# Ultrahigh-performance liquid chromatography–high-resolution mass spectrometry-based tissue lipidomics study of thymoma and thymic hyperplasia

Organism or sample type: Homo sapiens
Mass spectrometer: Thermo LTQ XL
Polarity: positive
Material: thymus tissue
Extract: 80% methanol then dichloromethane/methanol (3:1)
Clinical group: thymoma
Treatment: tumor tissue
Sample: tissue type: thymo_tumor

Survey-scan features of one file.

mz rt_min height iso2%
786.488 8.78 1.0e5 16
787.522 8.78 9.4e4 -
198.092 8.78 8.5e4 -
786.809 8.78 4.1e4 -
786.893 8.78 3.7e4 -
273.494 8.78 3.7e4 -
786.236 8.78 3.3e4 -
761.513 8.78 3.1e4 -
787.779 8.78 3.0e4 -
786.265 8.78 2.9e4 -
787.427 8.78 2.7e4 -
787.806 8.78 2.6e4 -
786.156 8.78 2.5e4 -
786.211 8.78 2.5e4 -
171.912 8.78 1.8e4 -
786.718 8.80 8.2e4 -
786.393 8.80 5.0e4 -
786.943 8.80 3.0e4 -
785.086 8.80 2.6e4 -
786.029 8.80 2.5e4 -
171.800 8.80 1.9e4 -
793.048 8.80 1.9e4 -
787.171 8.80 1.9e4 -
174.692 8.81 8.4e4 -
174.803 8.81 6.5e4 -
786.373 8.81 4.8e4 -
786.826 8.81 4.3e4 -
788.742 8.81 3.4e4 -
786.308 8.81 3.3e4 -
789.590 8.81 3.3e4 -
787.893 8.81 3.2e4 -
786.983 8.81 2.4e4 -
787.866 8.81 2.3e4 -
786.018 8.81 2.3e4 -
618.495 8.81 2.2e4 -
788.847 8.81 2.1e4 -
780.237 8.81 2.0e4 -
785.993 8.81 1.6e4 -
196.653 8.83 1.1e5 -
787.687 8.83 6.7e4 -
199.966 8.83 5.8e4 -
196.903 8.83 4.7e4 -
786.293 8.83 4.6e4 -
787.752 8.83 4.6e4 -
196.778 8.83 4.3e4 -
786.905 8.83 3.9e4 -
786.334 8.83 3.9e4 -
824.555 8.83 3.6e4 -
788.525 8.83 3.0e4 -
799.844 8.83 3.0e4 -
786.257 8.83 2.6e4 -
786.171 8.83 2.1e4 -
174.914 8.83 2.0e4 -
241.602 8.83 1.8e4 -
789.821 8.83 1.7e4 -
787.711 8.84 6.0e4 -
788.682 8.84 3.9e4 -
810.533 8.84 3.3e4 -
786.283 8.84 3.0e4 -
761.646 8.84 2.8e4 -
805.573 8.84 2.7e4 -
786.183 8.84 2.5e4 -
786.090 8.84 2.5e4 -
787.017 8.84 2.5e4 -
786.137 8.84 2.3e4 -
787.973 8.84 2.2e4 -
787.234 8.84 2.2e4 -
762.541 8.84 1.5e4 -
1111.666 8.84 1.2e4 -
786.735 8.85 1.0e5 -
761.625 8.85 8.7e4 -
789.627 8.85 7.7e4 -
787.736 8.85 4.9e4 -
786.342 8.85 3.6e4 -
789.171 8.85 3.4e4 -
812.651 8.85 3.2e4 -
787.827 8.85 2.7e4 -
786.978 8.85 2.5e4 -
786.265 8.85 2.4e4 -
786.514 8.87 1.0e5 -
809.586 8.87 7.8e4 -
813.637 8.87 5.4e4 -
429.520 8.87 3.7e4 -
786.321 8.87 3.4e4 -
786.875 8.87 3.0e4 -
786.248 8.87 2.9e4 -
786.155 8.87 2.6e4 -
966.416 8.87 2.5e4 -
902.568 8.87 2.5e4 -
870.551 8.87 2.1e4 -
788.916 8.87 1.8e4 -
788.952 8.87 1.6e4 -
786.055 8.87 1.4e4 -
786.423 8.88 6.5e4 -
753.564 8.88 6.4e4 -
199.962 8.88 5.6e4 -
792.568 8.88 5.3e4 -
618.508 8.88 2.5e4 -
692.522 8.88 2.5e4 -
788.761 8.88 2.4e4 -
241.607 8.88 2.0e4 -
874.574 8.88 1.6e4 -
198.012 8.88 1.6e4 -
762.572 8.88 1.5e4 -
792.364 8.88 1.5e4 -
841.576 8.90 1.2e5 -
198.093 8.90 8.0e4 -
810.641 8.90 6.9e4 -
810.567 8.90 6.3e4 -
788.559 8.90 4.8e4 -
761.543 8.90 4.0e4 -
734.605 8.90 4.0e4 -
734.532 8.90 3.2e4 -
810.659 8.90 3.2e4 -
787.456 8.90 3.0e4 -
198.174 8.90 1.6e4 -
788.901 8.90 1.4e4 -
786.691 8.91 9.6e4 -
786.892 8.91 2.6e4 -
199.953 8.91 1.9e4 -
738.580 8.91 1.9e4 -
659.543 8.93 2.5e4 -
825.558 8.93 2.4e4 -
137.045 8.93 2.2e4 -
787.802 8.94 2.4e4 -
726.527 8.94 1.5e4 -
930.605 8.94 1.3e4 -
798.600 8.96 2.8e4 -
810.683 8.96 2.5e4 -
783.637 8.96 2.1e4 -
780.590 8.96 1.5e4 -
809.651 8.97 6.3e4 -
764.560 8.97 5.9e4 -
540.534 8.97 3.4e4 -
832.582 8.97 1.7e4 -
908.612 8.97 1.7e4 -
714.544 8.97 1.5e4 -
658.540 8.99 7.6e4 -
745.622 8.99 6.7e4 -
760.718 8.99 1.8e4 -
628.518 8.99 1.5e4 -
750.592 9.00 3.8e4 -
728.604 9.00 3.6e4 -
810.549 9.00 2.3e4 -
816.562 9.00 1.6e4 -
184.073 9.00 1.3e4 -
786.513 9.01 6.5e4 -
760.693 9.01 2.8e4 -
787.483 9.01 2.3e4 -
966.404 9.01 2.3e4 -
634.540 9.01 2.0e4 -
172.797 9.01 1.6e4 -
810.644 9.03 6.8e4 31
198.096 9.03 6.1e4 -
684.556 9.03 3.6e4 -
822.621 9.03 1.3e4 -
768.516 9.06 1.2e5 -
768.642 9.06 4.4e4 -
199.958 9.06 4.2e4 -
783.575 9.06 3.4e4 -
768.674 9.06 2.9e4 -
811.561 9.06 1.8e4 -
760.567 9.07 1.1e5 -
785.591 9.07 9.5e4 -
734.551 9.07 3.4e4 -
769.485 9.07 2.8e4 -
769.505 9.07 2.8e4 -
768.446 9.07 2.4e4 -
577.494 9.07 1.9e4 -
172.686 9.07 1.8e4 -
618.500 9.07 1.8e4 -
721.546 9.07 1.4e4 -
429.510 9.09 2.6e4 -
192.392 9.09 1.9e4 -
618.493 9.09 1.7e4 -
315.560 9.09 1.5e4 -
629.508 9.09 1.5e4 -
852.505 9.09 1.5e4 -
283.451 9.09 1.2e4 -
821.623 9.10 1.1e5 -
768.615 9.10 4.6e4 -
772.567 9.10 4.2e4 -
769.605 9.10 3.9e4 -
170.681 9.10 3.6e4 -
768.472 9.10 3.5e4 -
762.614 9.10 2.7e4 -
769.649 9.10 2.2e4 -
795.589 9.12 3.9e4 -
170.792 9.12 3.8e4 -
192.141 9.12 3.8e4 -
810.546 9.12 1.6e4 -
274.274 9.12 1.3e4 -
198.091 9.13 6.5e4 -
199.958 9.13 4.9e4 -
824.615 9.13 3.0e4 -
819.608 9.13 2.8e4 -
194.377 9.13 1.3e4 -
756.593 9.13 1.3e4 -
653.514 9.13 1.2e4 -
790.533 9.15 3.5e4 -
627.518 9.15 3.4e4 -
810.641 9.15 3.3e4 -
776.618 9.15 2.3e4 -
773.587 9.15 1.8e4 -
793.591 9.15 1.6e4 -
338.333 9.15 1.3e4 -
758.621 9.15 1.2e4 -
734.625 9.16 4.1e4 -
797.575 9.16 1.8e4 -
198.172 9.16 1.2e4 -
768.500 9.17 4.9e4 -
627.508 9.17 3.8e4 -
628.508 9.17 2.6e4 -
768.435 9.17 1.8e4 -
884.521 9.17 1.6e4 -
778.575 9.17 1.3e4 -
199.963 9.19 3.7e4 -
863.634 9.19 2.6e4 -
663.452 9.19 1.6e4 -
304.300 9.19 1.4e4 -
733.623 9.20 1.1e5 -
772.584 9.20 3.4e4 -
787.503 9.20 2.9e4 -
760.541 9.20 2.7e4 -
810.658 9.20 2.1e4 -
825.619 9.20 1.9e4 -
791.536 9.20 1.9e4 -
629.506 9.20 1.9e4 -
704.578 9.20 1.7e4 -
832.582 9.20 1.6e4 -
783.645 9.20 1.6e4 -
787.428 9.20 1.4e4 -
198.010 9.20 1.2e4 -
822.636 9.22 1.0e5 17
786.659 9.22 7.2e4 -
786.490 9.22 3.5e4 -
932.620 9.22 3.0e4 -
782.606 9.22 2.6e4 -
786.853 9.22 1.6e4 -
114.066 9.22 1.5e4 -
743.543 9.22 1.4e4 -
603.500 9.22 1.3e4 -
718.608 9.23 7.0e4 -
786.459 9.23 3.7e4 -
767.580 9.23 2.7e4 -
786.779 9.23 2.4e4 -
718.633 9.23 2.3e4 -
786.836 9.23 1.9e4 -
811.645 9.23 1.6e4 -
787.793 9.23 1.5e4 -
718.499 9.23 1.2e4 -
825.558 9.25 1.8e4 -
786.714 9.26 5.7e4 -
198.085 9.26 4.6e4 -
627.500 9.26 4.1e4 -
786.467 9.26 3.7e4 -
786.819 9.26 2.3e4 -
786.397 9.26 2.2e4 -
786.860 9.26 1.7e4 -
198.006 9.26 1.3e4 -
764.616 9.26 1.2e4 -
786.876 9.26 1.2e4 -
787.569 9.28 1.2e5 -
786.687 9.28 5.2e4 -
794.622 9.28 4.7e4 -
786.300 9.28 1.4e4 -
196.778 9.28 1.4e4 -
790.578 9.29 3.5e4 -
740.557 9.29 2.5e4 -
786.273 9.29 1.9e4 -
786.291 9.29 1.7e4 -
174.160 9.29 1.5e4 -
718.658 9.29 1.4e4 -
783.612 9.29 1.4e4 -
789.558 9.29 1.4e4 -
786.443 9.31 2.9e4 -
776.602 9.31 2.7e4 -
429.505 9.31 2.3e4 -
786.888 9.31 1.6e4 -
179.646 9.31 1.4e4 -
628.522 9.31 1.4e4 -
797.593 9.31 1.3e4 -
102.091 9.32 5.2e4 -
688.196 9.32 4.0e4 -
786.905 9.32 1.6e4 -
787.736 9.32 1.3e4 -
787.572 9.34 9.5e4 -
721.585 9.34 8.9e4 -
786.695 9.34 5.2e4 -
760.569 9.34 4.0e4 -
786.410 9.34 2.7e4 -
786.767 9.34 2.6e4 -
786.793 9.34 2.5e4 -
786.809 9.34 2.3e4 -
788.559 9.34 2.1e4 -
719.616 9.34 2.0e4 -
718.512 9.34 1.9e4 -
203.156 9.34 1.8e4 -
760.661 9.34 1.3e4 -
552.534 9.35 2.6e4 -
786.345 9.35 2.1e4 -
933.627 9.35 1.7e4 -
777.532 9.35 1.5e4 -
734.608 9.35 1.4e4 -
795.628 9.37 5.2e4 -
791.581 9.37 4.5e4 -
787.675 9.37 3.9e4 -
776.586 9.37 3.6e4 -
718.639 9.37 2.1e4 -
788.663 9.37 1.3e4 -
802.573 9.38 5.9e4 -
787.539 9.38 4.3e4 -
810.568 9.38 1.7e4 -
798.539 9.38 1.6e4 -
908.622 9.39 1.1e5 18
813.651 9.39 5.5e4 -
189.102 9.39 1.4e4 -
841.640 9.39 1.4e4 -
198.170 9.39 1.3e4 -
812.568 9.41 7.4e4 -
787.646 9.41 6.0e4 -
429.495 9.41 2.5e4 -
822.621 9.41 2.0e4 -
812.559 9.42 7.2e4 -
777.604 9.42 2.2e4 -
820.583 9.42 2.1e4 -
776.628 9.42 1.8e4 -
812.705 9.44 3.9e4 -
283.548 9.44 1.3e4 -
758.547 9.44 1.2e4 -
813.583 9.45 7.9e4 -
840.637 9.45 6.7e4 -
198.089 9.45 6.3e4 -
813.674 9.45 3.4e4 -
714.543 9.45 2.5e4 -
794.642 9.45 2.1e4 -
850.571 9.45 1.7e4 -
198.008 9.45 1.6e4 -
283.839 9.45 1.3e4 -
125.986 9.45 1.3e4 -
745.619 9.47 1.1e5 -
787.580 9.47 7.6e4 -
771.576 9.47 5.6e4 -
605.499 9.47 1.8e4 -
618.459 9.47 1.7e4 -
769.530 9.47 1.7e4 -
810.573 9.47 1.6e4 -
790.633 9.47 1.4e4 -
810.634 9.47 1.4e4 -
199.962 9.48 4.4e4 -
790.590 9.48 4.0e4 -
813.566 9.48 3.8e4 -
787.550 9.48 3.7e4 -
203.157 9.48 3.5e4 -
603.496 9.48 2.4e4 -
794.629 9.48 1.9e4 -
877.549 9.48 1.7e4 -
813.711 9.48 1.7e4 -
812.662 9.50 1.1e5 -
786.680 9.50 5.5e4 -
812.525 9.50 3.4e4 -
812.485 9.50 2.6e4 -
273.494 9.50 2.2e4 -
812.499 9.50 2.2e4 -
745.526 9.50 2.1e4 -
812.693 9.51 6.6e4 -
812.508 9.51 4.2e4 -
812.716 9.51 3.1e4 -
812.728 9.51 3.0e4 -
744.487 9.51 2.2e4 -
767.579 9.51 2.0e4 -
787.501 9.51 1.9e4 -
203.407 9.51 1.8e4 -
744.531 9.53 6.9e4 -
812.545 9.53 6.9e4 -
812.686 9.53 5.0e4 -
760.557 9.53 4.2e4 -
199.964 9.53 4.2e4 -
604.513 9.53 2.8e4 -
605.525 9.53 2.7e4 -
880.589 9.53 2.5e4 -
761.613 9.53 2.2e4 -
799.845 9.53 2.2e4 -
812.460 9.53 2.1e4 -
755.570 9.53 2.0e4 -
761.623 9.53 1.9e4 -
793.586 9.53 1.4e4 -
788.644 9.53 1.4e4 -
744.519 9.54 4.7e4 -
744.642 9.54 1.4e4 -
812.743 9.56 2.5e4 -
768.509 9.56 2.0e4 -
605.536 9.56 1.6e4 -
606.502 9.56 1.4e4 -
768.487 9.56 1.3e4 -
914.610 9.56 1.2e4 -
786.538 9.57 5.9e4 -
605.515 9.57 3.0e4 -
766.537 9.57 2.6e4 -
768.495 9.57 1.9e4 -
